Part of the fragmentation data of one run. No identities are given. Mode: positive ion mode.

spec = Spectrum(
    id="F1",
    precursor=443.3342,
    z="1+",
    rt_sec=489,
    peaks=[(443.335, 100), (440.655, 1)]
)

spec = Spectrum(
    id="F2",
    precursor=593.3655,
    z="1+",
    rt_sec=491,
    peaks=[(547.357, 16), (487.307, 8), (433.326, 4), (433.254, 86), (431.274, 61), (377.227, 31), (361.199, 18), (353.810, 23), (347.306, 11), (323.216, 4), (323.147, 100), (321.163, 23), (319.221, 14), (293.213, 2), (293.183, 8), (293.136, 83), (211.106, 10), (211.055, 95), (186.219, 13), (127.035, 9), (79.015, 73)]
)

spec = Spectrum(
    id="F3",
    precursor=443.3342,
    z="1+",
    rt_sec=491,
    peaks=[(443.337, 100), (375.106, 2), (294.243, 1), (294.198, 9), (180.135, 3), (115.133, 13)]
)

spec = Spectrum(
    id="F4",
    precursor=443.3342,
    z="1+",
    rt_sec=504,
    peaks=[(443.331, 100), (329.678, 19)]
)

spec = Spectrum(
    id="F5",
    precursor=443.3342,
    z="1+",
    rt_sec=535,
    peaks=[(443.335, 100), (262.093, 3)]
)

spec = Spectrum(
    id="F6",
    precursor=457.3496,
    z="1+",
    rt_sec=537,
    peaks=[(457.355, 100), (411.271, 8), (327.167, 4), (327.145, 8), (275.109, 14), (261.128, 18)]
)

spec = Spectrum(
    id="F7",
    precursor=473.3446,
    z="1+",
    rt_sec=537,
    peaks=[(470.780, 62), (399.200, 67), (358.085, 51), (186.224, 100), (149.846, 14), (149.805, 14)]
)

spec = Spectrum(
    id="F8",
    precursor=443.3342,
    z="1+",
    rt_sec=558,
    peaks=[(443.710, 11), (443.493, 2), (443.438, 1), (443.390, 5), (443.332, 100), (442.916, 13)]
)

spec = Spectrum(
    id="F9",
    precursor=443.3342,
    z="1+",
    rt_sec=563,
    peaks=[(443.336, 100), (440.831, 17), (261.157, 14), (261.132, 28), (243.269, 2), (243.248, 14), (93.068, 20)]
)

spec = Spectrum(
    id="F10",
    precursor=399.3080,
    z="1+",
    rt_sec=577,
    peaks=[(399.309, 68), (251.624, 3), (220.897, 19), (68.024, 100)]
)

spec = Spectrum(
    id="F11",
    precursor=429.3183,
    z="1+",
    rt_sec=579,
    peaks=[(429.323, 100), (424.095, 8), (405.384, 2), (405.328, 41), (311.379, 18)]
)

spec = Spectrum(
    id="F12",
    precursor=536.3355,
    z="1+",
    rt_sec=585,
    peaks=[(437.277, 4), (437.204, 33), (429.802, 7), (165.161, 16), (156.965, 10), (88.119, 8), (88.076, 100)]
)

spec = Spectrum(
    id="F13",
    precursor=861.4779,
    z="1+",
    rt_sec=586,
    peaks=[(861.478, 100), (815.368, 1), (805.906, 4), (751.790, 1), (635.461, 3), (606.114, 1), (605.237, 6), (584.270, 1), (584.015, 1), (583.921, 1), (583.831, 3), (583.445, 1), (583.253, 13), (579.645, 1), (562.761, 2), (329.025, 1), (317.901, 1), (301.267, 1), (301.212, 3), (97.026, 5)]
)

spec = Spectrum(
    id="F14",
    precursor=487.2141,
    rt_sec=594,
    peaks=[(455.185, 6), (319.193, 36), (317.180, 7), (300.886, 3), (299.071, 3), (261.115, 3), (224.982, 3), (206.972, 15), (192.957, 18), (190.977, 8), (187.965, 3), (176.960, 5), (162.944, 3), (151.009, 4), (150.946, 100), (137.061, 3), (136.931, 11), (118.920, 20), (84.959, 3), (69.069, 3)]
)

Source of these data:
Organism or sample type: Thapsia garganica
Preparation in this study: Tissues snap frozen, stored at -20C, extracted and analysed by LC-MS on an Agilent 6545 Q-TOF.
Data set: Thapsia Chemical Defense
